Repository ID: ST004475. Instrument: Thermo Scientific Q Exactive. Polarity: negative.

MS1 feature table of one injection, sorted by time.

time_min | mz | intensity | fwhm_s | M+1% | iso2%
9.69 | 175.025 | 1.3e5 | 10 | - | -
9.69 | 217.016 | 3.0e4 | 24 | - | -
9.70 | 98.974 | 1.2e5 | 38 | - | -
9.70 | 300.001 | 4.6e4 | 5 | - | -
9.71 | 156.999 | 8.4e4 | 71 | - | -
9.71 | 191.105 | 5.1e4 | 4 | - | -
9.72 | 412.882 | 3.4e4 | 21 | - | -
9.73 | 141.070 | 1.8e5 | 9 | - | -
9.73 | 265.042 | 1.7e5 | 10 | - | -
9.73 | 78.936 | 6.0e4 | 9 | - | -
9.73 | 292.923 | 5.3e4 | 23 | - | -
9.74 | 434.864 | 2.8e4 | 29 | - | -
9.75 | 259.022 | 1.0e5 | 8 | 14 | -
9.75 | 262.032 | 6.5e4 | 10 | - | -
9.75 | 140.977 | 4.2e4 | 23 | - | -
9.75 | 158.925 | 3.3e4 | 24 | - | -
9.76 | 176.936 | 3.0e5 | 29 | - | -
9.76 | 216.928 | 2.6e5 | 35 | - | -
9.76 | 280.910 | 3.4e4 | 34 | - | -
9.77 | 140.963 | 1.9e5 | 9 | - | -
9.77 | 159.965 | 1.9e5 | 48 | - | -
9.77 | 314.905 | 1.0e5 | 26 | - | -
9.77 | 190.935 | 5.2e4 | 16 | - | -
9.77 | 83.001 | 4.5e4 | 22 | - | -
9.77 | 136.863 | 2.9e4 | 19 | - | -
9.78 | 254.913 | 7.1e4 | 21 | - | -
9.78 | 298.931 | 6.0e4 | 44 | - | -
9.80 | 156.998 | 8.3e4 | 3 | - | -
9.81 | 190.936 | 4.4e4 | 12 | - | -
9.82 | 426.022 | 2.7e5 | 15 | - | -
9.82 | 336.887 | 7.4e4 | 32 | - | -
9.83 | 252.491 | 5.9e4 | 15 | - | -
9.83 | 603.966 | 3.3e4 | 13 | - | -
9.85 | 263.475 | 3.4e4 | 15 | - | -
9.86 | 273.002 | 8.5e4 | 9 | - | -
9.87 | 78.936 | 6.5e4 | 35 | - | -
9.89 | 198.918 | 7.3e4 | 35 | - | -
9.89 | 254.959 | 3.8e4 | 34 | - | -
9.89 | 625.948 | 3.6e4 | 14 | - | -
9.89 | 120.987 | 2.9e4 | 8 | - | -
9.90 | 527.970 | 8.3e4 | 18 | - | -
9.90 | 402.011 | 2.9e4 | 13 | - | -
9.92 | 135.051 | 3.3e4 | 28 | - | -
9.93 | 141.070 | 1.8e5 | 3 | - | -
9.93 | 97.000 | 1.6e5 | 3 | - | -
9.95 | 140.963 | 1.9e5 | 11 | - | -
9.96 | 96.939 | 1.5e5 | 9 | - | -
9.99 | 181.947 | 2.8e4 | 238 | - | -
10.02 | 156.999 | 8.8e4 | 15 | - | -
10.02 | 115.004 | 4.7e4 | 37 | - | -
10.04 | 140.964 | 1.9e5 | 5 | - | -
10.04 | 164.021 | 5.8e4 | 38 | - | -
10.04 | 120.987 | 2.9e4 | 42 | - | -
10.05 | 83.001 | 4.5e4 | 22 | - | -
10.05 | 154.940 | 3.1e4 | 54 | - | -
10.08 | 136.863 | 3.0e4 | 9 | - | -
10.09 | 191.105 | 3.3e4 | 7 | - | -
10.13 | 140.963 | 1.9e5 | 5 | - | -
10.14 | 78.937 | 4.1e4 | 9 | - | -
10.14 | 83.001 | 3.7e4 | 9 | - | -
10.14 | 190.936 | 3.1e4 | 8 | - | -
10.16 | 380.544 | 2.9e4 | 12 | - | -
10.17 | 378.013 | 3.2e4 | 26 | - | -
10.18 | 241.959 | 3.8e4 | 17 | - | -
10.19 | 280.036 | 2.6e5 | 22 | - | -
10.22 | 156.998 | 9.6e4 | 10 | - | -
10.22 | 362.039 | 4.7e4 | 24 | - | -
10.22 | 399.994 | 3.1e4 | 26 | - | -
10.24 | 140.963 | 1.5e5 | 9 | - | -
10.26 | 122.985 | 1.3e5 | 27 | - | -
10.27 | 140.964 | 2.0e5 | 12 | - | -
10.28 | 243.083 | 3.0e5 | 26 | - | -
10.28 | 179.038 | 2.0e5 | 45 | - | -
10.30 | 402.995 | 4.5e4 | 20 | - | -
10.31 | 482.961 | 1.1e5 | 20 | - | -
10.31 | 324.083 | 5.7e4 | 26 | - | -
10.31 | 244.084 | 5.2e4 | 23 | - | -
10.32 | 312.172 | 2.8e4 | 116 | - | -
10.34 | 156.998 | 8.7e4 | 4 | - | -
10.36 | 136.863 | 4.0e4 | 19 | - | -
10.36 | 157.976 | 2.7e4 | 28 | - | -
10.39 | 141.071 | 2.0e5 | 6 | - | -
10.39 | 138.971 | 4.3e4 | 37 | - | -
10.39 | 155.064 | 3.1e4 | 28 | - | -
10.40 | 156.998 | 9.4e4 | 6 | - | -
10.42 | 83.049 | 4.3e4 | 26 | - | -
10.42 | 174.108 | 3.3e4 | 31 | - | -
10.45 | 96.939 | 8.8e4 | 9 | - | -
10.46 | 140.963 | 1.9e5 | 6 | - | -
10.46 | 78.936 | 3.6e4 | 9 | - | -
10.47 | 141.070 | 1.9e5 | 3 | - | -
10.47 | 217.108 | 3.5e4 | 117 | - | -
10.49 | 78.982 | 3.2e4 | 5 | - | -
10.51 | 97.001 | 5.7e4 | 6 | - | -
10.51 | 83.050 | 2.9e4 | 6 | - | -
10.52 | 140.963 | 1.9e5 | 4 | - | -
10.52 | 83.001 | 4.4e4 | 4 | - | -
10.53 | 156.998 | 9.3e4 | 2 | - | -
10.54 | 236.953 | 3.7e4 | 29 | - | -
10.56 | 141.071 | 2.0e5 | 9 | - | -
10.57 | 179.038 | 2.1e5 | 48 | - | -
10.57 | 334.026 | 8.7e4 | 9 | 22 | -
10.57 | 668.068 | 5.3e4 | 9 | - | -
10.57 | 224.803 | 4.3e4 | 86 | - | -
10.57 | 306.067 | 3.7e4 | 11 | - | -
10.58 | 333.029 | 1.9e5 | 9 | 23 | -
10.59 | 633.127 | 7.0e4 | 10 | 23 | -
10.60 | 667.064 | 2.2e5 | 10 | - | -
10.60 | 742.068 | 1.7e5 | 9 | 25 | -
10.60 | 669.060 | 1.0e5 | 10 | 30 | -
10.60 | 134.865 | 9.4e4 | 176 | - | -
10.61 | 136.863 | 3.6e4 | 10 | - | -
10.62 | 134.866 | 6.3e4 | 177 | - | -
10.67 | 96.939 | 6.5e4 | 8 | - | -
10.67 | 83.001 | 3.9e4 | 8 | - | -
10.67 | 154.941 | 2.8e4 | 7 | - | -
10.68 | 140.964 | 1.8e5 | 6 | - | -
10.68 | 136.863 | 3.6e4 | 10 | - | -
10.69 | 156.999 | 9.0e4 | 11 | - | -
10.69 | 115.004 | 4.3e4 | 115 | - | -
10.71 | 140.963 | 1.9e5 | 6 | - | -
10.74 | 86.025 | 4.7e4 | 3 | - | -
10.74 | 120.987 | 3.2e4 | 39 | - | -
10.77 | 140.963 | 1.9e5 | 2 | - | -
10.77 | 96.939 | 6.1e4 | 11 | - | -
10.82 | 140.963 | 1.8e5 | 6 | - | -
10.83 | 156.998 | 9.0e4 | 3 | - | -
10.87 | 156.998 | 8.5e4 | 4 | - | -
10.88 | 140.963 | 1.9e5 | 17 | - | -
10.88 | 423.030 | 4.9e4 | 23 | - | -
10.91 | 136.863 | 3.6e4 | 15 | - | -
10.91 | 83.001 | 3.4e4 | 7 | - | -
10.93 | 155.064 | 3.0e4 | 26 | - | -
10.94 | 97.000 | 6.1e4 | 16 | - | -
10.94 | 83.049 | 4.2e4 | 15 | - | -
10.95 | 156.999 | 8.6e4 | 7 | - | -
10.97 | 141.071 | 1.7e5 | 4 | - | -
11.03 | 141.070 | 1.9e5 | 4 | - | -
11.03 | 97.000 | 5.3e4 | 16 | - | -
11.03 | 83.049 | 4.2e4 | 6 | - | -
11.03 | 155.064 | 2.9e4 | 4 | - | -
11.03 | 121.072 | 2.7e4 | 25 | - | -
11.06 | 156.999 | 9.0e4 | 4 | - | -
11.13 | 535.084 | 4.5e4 | 15 | 50 | -
11.13 | 154.940 | 3.1e4 | 28 | - | -
11.18 | 179.038 | 2.1e5 | 75 | - | -
11.18 | 141.070 | 1.8e5 | 4 | - | -
11.18 | 156.999 | 9.7e4 | 8 | - | -
11.18 | 105.955 | 3.2e4 | 8 | - | -
11.20 | 96.939 | 3.9e4 | 4 | - | -
11.20 | 105.955 | 3.6e4 | 10 | - | -
11.21 | 83.001 | 3.7e4 | 3 | - | -
11.23 | 141.071 | 1.8e5 | 9 | - | -
11.23 | 97.000 | 4.7e4 | 12 | - | -
11.23 | 83.049 | 4.3e4 | 12 | - | -
11.23 | 155.064 | 3.0e4 | 22 | - | -
11.23 | 121.072 | 2.7e4 | 26 | - | -
11.24 | 156.999 | 8.9e4 | 5 | - | -
11.29 | 140.964 | 1.6e5 | 4 | - | -
11.30 | 105.955 | 3.3e4 | 11 | - | -
11.32 | 227.101 | 9.1e4 | 40 | - | -
11.34 | 146.102 | 1.4e5 | 34 | - | -
11.35 | 140.963 | 1.7e5 | 8 | - | -
11.36 | 156.999 | 8.9e4 | 8 | - | -
11.39 | 265.057 | 3.0e4 | 30 | - | -
11.40 | 136.863 | 3.4e4 | 28 | - | -
11.44 | 141.070 | 1.8e5 | 15 | - | -
11.48 | 156.999 | 8.1e4 | 4 | - | -
11.50 | 140.963 | 1.7e5 | 5 | - | -
11.52 | 105.955 | 3.3e4 | 7 | - | -
11.53 | 156.999 | 8.8e4 | 4 | - | -
11.54 | 140.964 | 1.7e5 | 5 | - | -
11.54 | 141.071 | 1.5e5 | 3 | - | -
11.56 | 97.000 | 4.1e4 | 9 | - | -
11.56 | 155.064 | 2.7e4 | 7 | - | -
11.59 | 217.108 | 3.5e4 | 38 | - | -
11.62 | 140.963 | 1.8e5 | 6 | - | -
11.62 | 83.001 | 4.2e4 | 11 | - | -
11.62 | 96.939 | 3.9e4 | 11 | - | -
11.62 | 154.940 | 3.0e4 | 14 | - | -
11.66 | 141.071 | 1.7e5 | 6 | - | -
11.66 | 97.000 | 3.7e4 | 5 | - | -
11.66 | 155.064 | 2.9e4 | 6 | - | -
11.66 | 121.072 | 2.7e4 | 11 | - | -
11.67 | 156.999 | 8.2e4 | 11 | - | -
11.70 | 105.955 | 3.6e4 | 10 | - | -
11.72 | 140.964 | 1.7e5 | 8 | - | -
11.73 | 96.939 | 3.8e4 | 39 | - | -
11.74 | 83.050 | 3.3e4 | 4 | - | -
11.78 | 156.999 | 1.0e5 | 16 | - | -
11.78 | 136.863 | 2.7e4 | 7 | - | -
11.82 | 141.071 | 1.6e5 | 6 | - | -
11.82 | 105.955 | 2.8e4 | 7 | - | -
11.87 | 140.963 | 1.8e5 | 18 | - | -
11.90 | 97.001 | 3.3e4 | 27 | - | -
11.90 | 105.955 | 2.8e4 | 3 | - | -
11.95 | 105.955 | 3.1e4 | 6 | - | -
11.98 | 136.863 | 2.8e4 | 10 | - | -
12.01 | 141.070 | 1.7e5 | 23 | - | -
12.03 | 156.998 | 8.3e4 | 3 | - | -
12.09 | 136.863 | 3.1e4 | 13 | - | -
12.10 | 156.999 | 8.9e4 | 8 | - | -
12.10 | 105.955 | 3.8e4 | 7 | - | -
12.14 | 83.049 | 3.8e4 | 29 | - | -
12.14 | 155.064 | 2.7e4 | 27 | - | -
12.23 | 105.955 | 3.2e4 | 6 | - | -
12.27 | 96.939 | 3.5e4 | 19 | - | -
12.28 | 83.001 | 4.3e4 | 24 | - | -
12.28 | 217.108 | 3.0e4 | 14 | - | -
12.30 | 156.999 | 9.2e4 | 10 | - | -
12.31 | 204.971 | 7.2e4 | 120 | - | -
12.31 | 155.063 | 3.3e4 | 76 | - | -
12.36 | 136.863 | 3.3e4 | 20 | - | -
12.37 | 141.071 | 1.8e5 | 4 | - | -
12.41 | 83.050 | 3.5e4 | 4 | - | -
12.44 | 156.998 | 9.6e4 | 15 | - | -
12.44 | 217.108 | 3.5e4 | 24 | - | -
12.46 | 105.955 | 3.1e4 | 6 | - | -
12.49 | 116.035 | 1.4e5 | 2 | - | -
12.49 | 92.034 | 5.8e4 | 4 | - | -
12.49 | 144.067 | 5.7e4 | 3 | - | -
12.49 | 120.038 | 5.5e4 | 3 | - | -
12.49 | 158.082 | 4.8e4 | 4 | - | -
12.49 | 172.098 | 3.4e4 | 5 | - | -
12.49 | 77.015 | 3.3e4 | 17 | - | -
12.49 | 127.015 | 3.1e4 | 4 | - | -
12.50 | 282.958 | 8.2e4 | 152 | - | -
12.52 | 286.974 | 2.9e4 | 75 | - | -
12.53 | 97.000 | 4.1e4 | 33 | - | -
12.54 | 141.070 | 2.0e5 | 12 | - | -
12.54 | 83.049 | 5.1e4 | 16 | - | -
12.54 | 105.955 | 3.5e4 | 5 | - | -
12.54 | 136.863 | 2.9e4 | 4 | - | -
12.55 | 121.072 | 3.4e4 | 43 | - | -
12.59 | 140.963 | 2.1e5 | 9 | - | -
12.59 | 141.071 | 7.5e4 | 3 | - | -
12.60 | 148.906 | 5.0e4 | 93 | - | -
12.62 | 143.991 | 8.5e4 | 104 | - | -
12.62 | 97.001 | 3.2e4 | 9 | - | -
12.63 | 136.863 | 3.1e4 | 12 | - | -
12.65 | 156.998 | 9.1e4 | 7 | - | -
12.66 | 364.961 | 2.7e4 | 45 | - | -
12.67 | 83.001 | 4.4e4 | 31 | - | -
12.67 | 120.987 | 3.2e4 | 25 | - | -
12.67 | 305.023 | 3.0e4 | 32 | - | -
12.68 | 140.963 | 2.1e5 | 12 | 5 | -
12.68 | 299.006 | 4.0e4 | 37 | - | -
12.68 | 154.940 | 3.4e4 | 37 | - | -
12.69 | 143.916 | 1.4e5 | 45 | - | -
12.70 | 141.071 | 2.0e5 | 2 | - | -
12.70 | 99.926 | 1.8e5 | 48 | - | -
12.70 | 105.955 | 4.3e4 | 3 | - | -
12.73 | 314.946 | 3.0e4 | 36 | - | -
12.74 | 202.026 | 5.5e4 | 41 | - | -
12.74 | 255.197 | 2.8e4 | 11 | - | -
12.75 | 105.955 | 3.0e4 | 6 | - | -
12.76 | 217.108 | 2.9e4 | 156 | - | -
12.76 | 123.989 | 2.9e4 | 148 | - | -
12.77 | 246.981 | 7.6e4 | 94 | - | -
12.79 | 181.009 | 7.3e4 | 140 | - | -
12.80 | 156.998 | 8.6e4 | 6 | - | -
12.81 | 105.955 | 3.4e4 | 8 | - | -
12.85 | 140.963 | 1.8e5 | 14 | - | -
12.87 | 115.004 | 7.3e4 | 21 | - | -
12.87 | 177.040 | 5.9e4 | 16 | - | -
12.89 | 74.024 | 1.6e5 | 32 | - | -
12.89 | 130.061 | 1.3e5 | 13 | - | -
12.89 | 184.098 | 1.1e5 | 19 | - | -
12.89 | 102.056 | 9.6e4 | 16 | - | -
12.89 | 129.077 | 7.4e4 | 3 | - | -
12.89 | 96.939 | 5.0e4 | 26 | - | -
12.89 | 131.091 | 4.1e4 | 12 | - | -
12.90 | 103.004 | 3.2e5 | 27 | - | -
12.90 | 203.056 | 4.8e4 | 14 | - | -
12.91 | 141.071 | 1.5e5 | 8 | - | -
12.92 | 140.964 | 1.6e5 | 15 | - | -
12.92 | 96.976 | 1.2e5 | 39 | - | -
12.93 | 98.972 | 5.0e4 | 11 | - | -
12.93 | 163.025 | 2.8e4 | 17 | - | -
12.94 | 189.040 | 4.3e4 | 11 | - | -
12.94 | 240.871 | 3.8e4 | 9 | - | -
12.95 | 175.025 | 5.4e4 | 9 | - | -
12.96 | 238.870 | 2.7e4 | 7 | - | -
12.97 | 156.998 | 9.5e4 | 10 | - | -
12.98 | 98.956 | 3.1e4 | 10 | - | -
12.98 | 205.035 | 3.1e4 | 16 | - | -
12.98 | 105.955 | 2.9e4 | 24 | - | -
12.99 | 196.976 | 4.2e4 | 8 | - | -
13.00 | 179.038 | 2.1e5 | 38 | - | -
13.01 | 141.070 | 8.9e4 | 3 | - | -
13.03 | 193.026 | 3.3e4 | 19 | - | -
13.03 | 118.927 | 3.2e4 | 14 | - | -
13.04 | 195.906 | 1.7e5 | 14 | 11 | -
13.04 | 236.953 | 6.6e4 | 17 | - | -
13.04 | 192.911 | 5.5e4 | 15 | - | -
13.04 | 136.892 | 4.6e4 | 16 | - | -
13.04 | 114.934 | 4.3e4 | 17 | - | -
13.04 | 173.009 | 3.1e4 | 24 | - | -
13.05 | 158.939 | 2.6e5 | 14 | - | -
13.05 | 134.895 | 1.6e5 | 16 | - | -
13.05 | 294.993 | 9.4e4 | 22 | - | -
13.05 | 173.118 | 5.3e4 | 5 | - | -
13.05 | 159.939 | 4.9e4 | 16 | - | -
13.05 | 255.197 | 4.1e4 | 5 | - | -
13.05 | 165.997 | 2.8e4 | 12 | - | -
13.05 | 272.883 | 2.7e4 | 16 | - | -
13.06 | 156.998 | 1.2e5 | 6 | - | -
13.06 | 117.929 | 1.1e5 | 16 | - | -
13.06 | 160.935 | 9.7e4 | 14 | - | -
13.06 | 96.939 | 6.4e4 | 3 | - | -
13.06 | 83.001 | 3.3e4 | 3 | - | -
13.07 | 192.023 | 1.5e5 | 23 | 24 | 14
13.07 | 97.000 | 7.4e4 | 12 | - | -
13.07 | 196.895 | 5.6e4 | 12 | - | -
13.07 | 174.934 | 3.0e4 | 13 | - | -
13.08 | 117.056 | 3.2e5 | 2 | - | -
13.08 | 116.035 | 3.1e5 | 2 | - | -
13.08 | 131.071 | 2.1e5 | 2 | - | -
13.08 | 111.009 | 2.0e5 | 26 | - | -
13.08 | 130.051 | 1.8e5 | 2 | - | -
13.08 | 141.071 | 1.8e5 | 9 | - | -
13.08 | 112.041 | 1.4e5 | 2 | - | -
13.08 | 124.052 | 1.3e5 | 4 | - | -
13.08 | 92.034 | 1.3e5 | 2 | - | -
13.08 | 144.067 | 1.2e5 | 2 | - | -
13.08 | 269.212 | 1.1e5 | 4 | - | -
13.08 | 216.928 | 1.0e5 | 38 | - | -
13.08 | 100.004 | 8.9e4 | 2 | - | -
13.08 | 158.082 | 8.8e4 | 4 | - | -
13.08 | 145.087 | 8.7e4 | 7 | - | -
13.08 | 297.243 | 7.8e4 | 4 | - | -
13.08 | 118.051 | 7.2e4 | 2 | - | -
13.08 | 72.993 | 7.0e4 | 2 | - | -
13.08 | 83.049 | 6.7e4 | 6 | - | -
13.08 | 94.972 | 6.7e4 | 2 | - | -
13.08 | 159.103 | 6.6e4 | 5 | - | -
13.08 | 172.098 | 6.2e4 | 2 | - | -
13.08 | 110.025 | 5.9e4 | 4 | - | -
13.08 | 127.015 | 5.8e4 | 5 | - | -
13.08 | 271.228 | 5.4e4 | 4 | - | -
13.08 | 299.202 | 5.4e4 | 14 | - | -
13.08 | 124.040 | 4.7e4 | 6 | - | -
13.08 | 141.030 | 4.7e4 | 4 | - | -
13.08 | 139.020 | 4.3e4 | 5 | - | -
13.08 | 102.020 | 3.5e4 | 4 | - | -
13.08 | 153.017 | 3.5e4 | 4 | - | -
13.08 | 121.072 | 3.0e4 | 36 | - | -
13.08 | 165.067 | 2.8e4 | 8 | - | -
13.09 | 115.921 | 5.0e4 | 15 | - | -
13.10 | 140.963 | 1.5e5 | 5 | - | -
13.10 | 194.946 | 1.3e5 | 28 | - | -
13.10 | 97.000 | 5.9e4 | 7 | - | -
13.11 | 156.998 | 1.1e5 | 3 | - | -
13.11 | 176.936 | 6.0e4 | 24 | - | -
13.13 | 115.004 | 3.6e4 | 8 | - | -
13.13 | 198.918 | 2.8e4 | 39 | - | -
13.14 | 179.038 | 2.4e5 | 50 | - | -
13.14 | 97.000 | 7.4e4 | 3 | - | -
13.14 | 155.063 | 4.1e4 | 26 | - | -
13.17 | 96.939 | 7.7e4 | 12 | - | -
13.17 | 98.974 | 4.6e4 | 37 | - | -
13.18 | 116.072 | 3.2e5 | 31 | - | -
13.18 | 96.939 | 6.3e4 | 9 | - | -
13.18 | 129.077 | 4.7e4 | 4 | - | -
13.18 | 159.965 | 4.3e4 | 23 | - | -
13.18 | 83.001 | 3.7e4 | 9 | - | -
13.18 | 120.987 | 2.9e4 | 9 | - | -
13.19 | 140.963 | 1.5e5 | 6 | - | -
13.25 | 154.941 | 3.7e4 | 9 | - | -
13.25 | 83.049 | 3.3e4 | 7 | - | -
13.27 | 97.000 | 6.4e4 | 9 | - | -
13.28 | 141.071 | 1.5e5 | 12 | - | -
13.31 | 96.939 | 5.9e4 | 15 | - | -
13.32 | 115.004 | 3.2e4 | 47 | - | -
13.34 | 199.170 | 1.3e5 | 159 | 14 | -
13.40 | 154.940 | 4.2e4 | 14 | - | -
13.40 | 83.001 | 3.7e4 | 14 | - | -
13.40 | 120.987 | 2.8e4 | 35 | - | -
13.45 | 141.071 | 1.1e5 | 3 | - | -
13.45 | 155.064 | 3.0e4 | 4 | - | -
13.45 | 83.049 | 2.7e4 | 4 | - | -
13.47 | 140.963 | 1.5e5 | 4 | - | -
13.51 | 141.071 | 1.5e5 | 13 | - | -
13.51 | 97.000 | 5.2e4 | 12 | - | -
13.51 | 155.063 | 4.3e4 | 12 | - | -
13.51 | 83.049 | 3.7e4 | 12 | - | -
13.55 | 96.939 | 4.7e4 | 9 | - | -
13.55 | 83.001 | 3.6e4 | 9 | - | -
13.59 | 143.108 | 1.4e5 | 159 | - | -
13.60 | 157.123 | 2.1e5 | 159 | - | -
13.68 | 155.064 | 3.5e4 | 11 | - | -
13.68 | 83.050 | 2.9e4 | 6 | - | -
13.69 | 140.963 | 1.5e5 | 12 | - | -
13.69 | 96.939 | 4.4e4 | 11 | - | -
13.69 | 154.940 | 4.1e4 | 15 | - | -
13.69 | 83.001 | 3.6e4 | 10 | - | -
13.69 | 120.987 | 2.7e4 | 25 | - | -
13.75 | 96.939 | 2.8e4 | 6 | - | -
13.83 | 97.000 | 4.5e4 | 32 | - | -
13.87 | 140.963 | 1.4e5 | 9 | - | -
